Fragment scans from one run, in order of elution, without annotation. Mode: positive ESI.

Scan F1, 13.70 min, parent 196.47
106.99 | 30
114.94 | 35
116.93 | 67
120.95 | 46
134.95 | 23
138.95 | 92
140.96 | 27
141.94 | 35
143.99 | 28
144.95 | 40
144.98 | 40
145.95 | 43
152.95 | 35
153.02 | 28
156.97 | 94
157.96 | 30
158.01 | 25
168.92 | 31
170.97 | 35
172.97 | 43
174.98 | 100
175.47 | 30
175.97 | 25
176.08 | 42
177.92 | 29
182.90 | 28
192.97 | 27
193.97 | 39

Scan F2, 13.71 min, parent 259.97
106.97 | 15
132.93 | 17
145.00 | 15
156.89 | 15
157.47 | 15
182.92 | 16
190.43 | 18
192.94 | 19
194.91 | 25
194.99 | 17
195.91 | 15
198.92 | 41
200.93 | 85
202.93 | 15
210.92 | 15
211.90 | 17
215.94 | 15
216.93 | 22
218.94 | 30
219.94 | 27
224.94 | 16
234.94 | 27
235.95 | 15
236.95 | 100
238.95 | 23
254.96 | 38
255.77 | 15
256.95 | 15

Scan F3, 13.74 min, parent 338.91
183.90 | 59
202.95 | 73
210.90 | 64
219.94 | 55
226.91 | 61
232.91 | 80
244.93 | 88
250.01 | 64
254.33 | 55
254.88 | 66
257.88 | 66
260.95 | 60
263.26 | 56
264.90 | 65
269.91 | 100
273.87 | 62
277.40 | 55
277.91 | 78
278.91 | 70
288.37 | 70
288.90 | 56
291.53 | 63
296.91 | 85
297.40 | 85
312.37 | 55
314.92 | 83
315.90 | 65
319.86 | 63

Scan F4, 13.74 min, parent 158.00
88.96 | 62
89.95 | 41
97.96 | 9
106.96 | 65
113.96 | 29
115.97 | 50
116.93 | 43
120.93 | 46
120.95 | 50
122.94 | 38
124.98 | 61
125.47 | 55
133.98 | 100
134.94 | 53
134.98 | 47
136.93 | 43
138.09 | 29
138.96 | 60
143.98 | 15
144.98 | 30
152.95 | 50
153.92 | 42
154.96 | 45

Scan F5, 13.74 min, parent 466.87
270.43 | 63
274.90 | 77
296.20 | 55
318.88 | 45
322.80 | 66
331.88 | 53
332.86 | 47
334.86 | 96
335.32 | 56
336.87 | 49
338.89 | 86
348.88 | 50
350.88 | 77
356.86 | 68
357.22 | 52
361.81 | 50
365.86 | 46
368.88 | 86
369.83 | 54
370.90 | 100
371.89 | 52
382.86 | 59
387.88 | 59
388.86 | 50
397.85 | 45
405.83 | 49
407.83 | 46
413.63 | 59

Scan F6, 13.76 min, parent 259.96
119.97 | 14
135.95 | 17
138.93 | 16
158.93 | 16
166.39 | 19
175.48 | 16
175.93 | 15
176.91 | 16
188.91 | 19
190.45 | 16
198.92 | 23
200.93 | 71
202.93 | 17
212.92 | 15
216.94 | 22
217.95 | 18
218.93 | 21
219.94 | 17
220.93 | 18
232.93 | 15
234.95 | 39
236.95 | 100
237.96 | 29
238.94 | 21
252.95 | 25
253.95 | 15
254.96 | 38
255.12 | 22

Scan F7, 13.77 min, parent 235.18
126.94 | 45
131.97 | 56
132.90 | 44
133.90 | 53
134.94 | 82
135.89 | 46
140.96 | 45
145.00 | 47
146.91 | 54
164.47 | 47
164.92 | 48
167.92 | 47
168.92 | 45
173.93 | 44
176.91 | 50
177.91 | 53
179.92 | 73
182.90 | 43
191.93 | 46
194.91 | 44
201.93 | 47
206.93 | 47
209.96 | 46
210.96 | 45
218.93 | 100
230.92 | 43
233.43 | 47
234.94 | 56

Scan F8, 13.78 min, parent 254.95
138.91 | 48
140.92 | 89
158.93 | 70
161.41 | 52
165.93 | 64
173.93 | 66
182.93 | 48
183.91 | 50
185.90 | 59
185.93 | 50
194.90 | 54
195.92 | 57
195.94 | 52
198.92 | 79
216.93 | 67
221.93 | 100
222.94 | 65
228.92 | 59
230.93 | 59
231.45 | 52
231.96 | 52
237.96 | 51
238.93 | 57
239.94 | 52
240.03 | 48
240.44 | 52
248.95 | 54
249.44 | 87

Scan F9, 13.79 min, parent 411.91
115.97 | 43
157.03 | 37
200.91 | 34
256.88 | 53
272.89 | 48
274.90 | 62
275.90 | 66
297.10 | 36
310.92 | 83
313.84 | 41
314.87 | 36
316.85 | 40
321.40 | 42
330.93 | 35
334.86 | 76
335.86 | 35
339.40 | 38
350.88 | 56
352.87 | 41
353.87 | 56
355.86 | 35
356.39 | 41
365.35 | 50
370.88 | 100
371.88 | 46
372.88 | 77
377.86 | 43
387.19 | 37

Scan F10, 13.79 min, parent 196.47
99.98 | 21
103.95 | 15
104.94 | 15
117.43 | 18
117.94 | 16
120.95 | 17
128.02 | 16
134.94 | 15
134.98 | 17
135.94 | 19
137.94 | 19
138.95 | 58
140.91 | 15
144.96 | 17
148.97 | 18
152.95 | 17
154.06 | 15
154.56 | 18
156.96 | 100
157.97 | 17
157.99 | 15
161.96 | 21
164.96 | 18
166.96 | 19
174.98 | 71
179.91 | 16
182.92 | 16
192.98 | 18

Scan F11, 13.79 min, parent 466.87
270.92 | 52
306.94 | 54
315.83 | 57
323.22 | 44
330.93 | 52
331.06 | 45
333.88 | 50
334.81 | 49
334.86 | 94
342.81 | 52
351.84 | 53
352.87 | 48
360.87 | 55
365.36 | 58
366.87 | 47
368.93 | 68
369.43 | 48
370.89 | 100
388.90 | 92
389.82 | 66
391.77 | 52
396.86 | 54
402.91 | 53
404.85 | 49
408.83 | 45
418.84 | 66
428.85 | 53
436.86 | 55

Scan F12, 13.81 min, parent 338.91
162.93 | 59
220.10 | 52
225.38 | 54
233.43 | 62
239.94 | 57
242.91 | 68
260.91 | 54
261.91 | 54
269.92 | 59
270.12 | 62
274.41 | 56
274.43 | 52
276.90 | 65
277.95 | 55
282.43 | 58
282.92 | 60
287.91 | 54
289.89 | 100
292.45 | 62
295.20 | 81
296.91 | 74
298.91 | 87
299.92 | 67
305.89 | 68
312.91 | 52
314.93 | 99
320.90 | 80
337.11 | 68

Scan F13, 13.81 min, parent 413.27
146.10 | 26
262.94 | 23
290.91 | 25
292.91 | 36
299.91 | 23
312.89 | 26
313.21 | 23
315.91 | 25
316.85 | 45
319.90 | 24
324.52 | 24
332.86 | 30
333.86 | 43
334.86 | 52
340.89 | 27
345.21 | 24
350.88 | 23
351.87 | 28
352.88 | 48
353.87 | 25
354.88 | 25
357.84 | 24
368.88 | 30
370.77 | 24
370.88 | 100
371.88 | 24
372.88 | 34
388.89 | 45

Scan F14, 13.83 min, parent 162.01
101.95 | 30
104.01 | 27
104.46 | 11
106.06 | 19
106.96 | 28
115.98 | 21
116.93 | 22
122.52 | 6
122.98 | 38
124.97 | 34
130.07 | 19
131.97 | 24
133.98 | 70
134.09 | 30
135.11 | 34
138.95 | 18
140.03 | 11
142.98 | 100
147.08 | 20
149.12 | 26
152.95 | 34
154.96 | 30

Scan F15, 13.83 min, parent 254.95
124.96 | 38
124.98 | 38
144.93 | 43
167.91 | 58
168.93 | 37
176.90 | 36
176.94 | 37
183.91 | 100
185.93 | 66
186.94 | 49
187.93 | 36
198.92 | 37
201.93 | 55
202.96 | 40
203.91 | 43
212.93 | 48
216.93 | 63
221.93 | 47
222.00 | 53
231.43 | 36
231.93 | 38
234.95 | 78
236.87 | 43
236.95 | 70
239.94 | 61
243.88 | 39
248.93 | 41
249.94 | 39

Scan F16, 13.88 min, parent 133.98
97.93 | 23
97.96 | 61
98.00 | 24
103.05 | 10
107.46 | 43
110.98 | 35
115.94 | 29
115.97 | 42
116.93 | 31
118.05 | 27
120.08 | 31
121.09 | 100
124.97 | 64
125.47 | 14
125.97 | 31
133.98 | 34
134.10 | 28

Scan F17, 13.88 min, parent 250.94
134.95 | 38
149.90 | 44
152.95 | 36
167.92 | 41
169.91 | 42
170.41 | 36
176.91 | 40
181.92 | 37
182.93 | 36
190.93 | 44
191.13 | 36
191.42 | 36
191.94 | 58
198.93 | 46
198.96 | 37
199.42 | 65
200.95 | 38
205.42 | 44
208.43 | 37
208.93 | 37
212.94 | 42
214.92 | 38
216.93 | 57
220.41 | 37
227.96 | 36
230.93 | 40
232.94 | 36
234.95 | 100

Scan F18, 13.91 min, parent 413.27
162.10 | 50
183.90 | 47
238.95 | 45
255.41 | 58
275.03 | 52
276.88 | 75
294.90 | 60
306.50 | 48
306.90 | 46
310.91 | 72
311.91 | 48
314.85 | 48
316.85 | 75
330.33 | 56
332.86 | 75
334.87 | 60
338.91 | 60
346.35 | 50
350.88 | 79
351.37 | 48
352.87 | 67
360.89 | 53
367.86 | 52
368.89 | 100
370.89 | 71
371.88 | 51
375.84 | 52
388.91 | 52

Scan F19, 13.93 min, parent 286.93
127.89 | 52
143.87 | 45
158.91 | 50
175.90 | 55
191.94 | 61
198.92 | 53
206.93 | 55
209.90 | 56
212.92 | 51
216.93 | 52
217.89 | 53
224.91 | 47
234.95 | 100
236.95 | 51
244.91 | 48
244.94 | 62
246.89 | 63
246.95 | 48
258.91 | 66
262.00 | 54
262.93 | 77
263.43 | 61
264.91 | 52
270.41 | 58
271.93 | 61
276.41 | 57
280.94 | 51
282.43 | 51

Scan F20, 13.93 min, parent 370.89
71.73 | 65
133.11 | 55
243.87 | 63
249.47 | 56
252.87 | 45
256.36 | 57
257.23 | 50
260.93 | 69
266.95 | 52
273.37 | 56
273.43 | 50
274.90 | 47
286.34 | 62
299.91 | 56
306.85 | 48
306.87 | 63
309.37 | 58
318.89 | 48
325.93 | 59
328.38 | 56
331.89 | 62
334.87 | 79
336.87 | 100
344.95 | 45
351.95 | 51
354.89 | 76
368.89 | 45
370.88 | 57

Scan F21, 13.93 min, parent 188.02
95.93 | 50
100.94 | 71
103.96 | 56
105.94 | 55
111.66 | 46
113.04 | 52
114.92 | 30
120.95 | 31
121.97 | 35
126.95 | 61
128.95 | 52
131.53 | 64
131.97 | 43
134.09 | 39
140.97 | 100
145.78 | 9
149.91 | 27
153.97 | 44
162.97 | 68
168.93 | 43
170.07 | 59
170.96 | 17
177.98 | 34
178.92 | 44
188.06 | 43

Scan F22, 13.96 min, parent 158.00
88.95 | 56
90.95 | 39
96.01 | 46
97.96 | 15
97.97 | 41
106.97 | 85
107.47 | 66
107.94 | 44
109.07 | 40
116.93 | 48
118.93 | 44
120.92 | 40
124.97 | 47
125.03 | 31
131.07 | 31
132.91 | 34
132.97 | 43
133.98 | 54
134.47 | 17
134.95 | 46
135.97 | 43
138.93 | 20
138.95 | 52
141.98 | 55
142.98 | 100
143.83 | 34
143.99 | 54
152.95 | 37

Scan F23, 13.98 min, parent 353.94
107.08 | 27
186.92 | 31
194.92 | 29
196.92 | 29
201.06 | 38
212.92 | 100
230.93 | 30
236.36 | 29
237.91 | 28
249.94 | 28
257.22 | 38
258.88 | 29
263.53 | 31
268.99 | 31
269.92 | 31
272.96 | 28
274.88 | 35
276.88 | 34
279.90 | 31
288.90 | 32
292.90 | 49
296.91 | 31
305.10 | 27
311.88 | 36
312.39 | 32
330.90 | 28
332.97 | 38
340.88 | 33

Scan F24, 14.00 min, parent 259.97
142.99 | 19
144.00 | 24
155.92 | 25
173.42 | 23
182.97 | 20
189.89 | 20
194.91 | 33
198.44 | 21
199.43 | 22
200.00 | 18
200.93 | 85
200.96 | 19
205.95 | 22
210.93 | 20
212.92 | 31
213.44 | 24
214.95 | 32
216.93 | 33
218.94 | 100
219.95 | 19
224.90 | 22
232.87 | 20
234.94 | 47
236.95 | 99
238.42 | 19
247.13 | 19
252.96 | 23
254.96 | 66

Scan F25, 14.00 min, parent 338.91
116.93 | 49
170.96 | 47
177.96 | 60
199.89 | 52
211.14 | 45
221.92 | 49
225.92 | 47
241.08 | 43
241.92 | 50
242.93 | 50
243.42 | 48
244.94 | 51
247.90 | 44
252.91 | 52
258.90 | 50
261.89 | 59
276.91 | 90
288.68 | 49
288.89 | 47
290.89 | 53
291.41 | 44
296.92 | 100
299.91 | 46
302.90 | 57
303.88 | 48
314.93 | 45
320.90 | 54
334.81 | 48

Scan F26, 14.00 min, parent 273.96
100.99 | 45
138.94 | 48
140.92 | 47
158.93 | 88
186.90 | 48
190.42 | 43
192.94 | 47
194.91 | 48
198.94 | 52
203.91 | 44
204.92 | 45
210.93 | 43
211.40 | 43
211.90 | 46
215.91 | 43
217.60 | 51
221.93 | 48
232.54 | 46
232.93 | 64
240.11 | 47
240.42 | 49
242.92 | 44
243.94 | 50
246.91 | 50
252.93 | 44
252.98 | 44
260.91 | 44
270.42 | 100

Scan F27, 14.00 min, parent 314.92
120.00 | 50
127.90 | 55
134.92 | 43
142.91 | 50
158.93 | 48
162.94 | 42
170.93 | 55
172.90 | 47
186.93 | 99
187.92 | 49
221.93 | 72
227.38 | 43
234.90 | 53
239.93 | 43
243.41 | 48
252.38 | 49
258.90 | 100
260.40 | 43
260.89 | 75
261.91 | 52
262.91 | 56
269.92 | 46
270.43 | 49
273.89 | 46
274.89 | 50
277.91 | 63
278.90 | 44
294.92 | 75

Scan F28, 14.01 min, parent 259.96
116.93 | 31
142.99 | 19
152.93 | 18
155.90 | 18
176.89 | 19
181.41 | 22
181.99 | 20
182.92 | 28
183.48 | 20
185.10 | 23
193.99 | 19
198.92 | 33
199.92 | 19
200.93 | 100
201.44 | 19
201.92 | 24
201.95 | 19
214.44 | 19
218.94 | 79
226.93 | 18
230.41 | 19
230.93 | 29
234.94 | 39
234.96 | 19
236.42 | 19
236.95 | 79
252.95 | 49
254.96 | 49

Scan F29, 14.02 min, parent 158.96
88.95 | 19
98.45 | 16
100.93 | 21
106.96 | 24
106.99 | 19
107.46 | 22
107.96 | 18
112.99 | 18
115.97 | 20
116.95 | 19
116.98 | 20
119.54 | 18
120.03 | 19
122.95 | 17
124.97 | 100
124.99 | 23
125.47 | 21
126.47 | 28
133.98 | 60
134.94 | 20
142.99 | 17
148.96 | 19
150.97 | 18
152.05 | 18
152.96 | 17
154.99 | 17
156.97 | 17
158.97 | 38

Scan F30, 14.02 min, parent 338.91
176.00 | 50
192.95 | 44
196.43 | 53
200.94 | 49
224.91 | 45
226.91 | 70
239.94 | 56
240.87 | 43
242.92 | 59
245.88 | 50
253.85 | 54
256.95 | 60
257.89 | 46
260.90 | 48
260.93 | 52
261.36 | 50
263.88 | 50
270.92 | 50
290.89 | 44
292.91 | 86
299.90 | 44
300.41 | 49
300.91 | 47
305.94 | 51
306.90 | 100
311.92 | 45
317.89 | 53
338.91 | 61

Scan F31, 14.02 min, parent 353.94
149.13 | 33
165.05 | 28
181.03 | 28
188.97 | 28
233.37 | 29
234.96 | 34
236.91 | 28
252.91 | 33
263.89 | 32
266.89 | 32
266.96 | 40
267.35 | 33
267.91 | 30
272.89 | 30
276.90 | 46
279.90 | 31
290.25 | 37
293.89 | 31
294.88 | 29
294.90 | 28
294.91 | 46
299.91 | 28
308.91 | 40
311.83 | 29
312.91 | 100
328.39 | 30
330.93 | 51
332.55 | 29

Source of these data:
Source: Homo sapiens
Instrument: maXis
Preparation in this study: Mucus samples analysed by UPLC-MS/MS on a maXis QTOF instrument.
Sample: material: lung mucus (sputum)
Data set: CF sinusitis samples
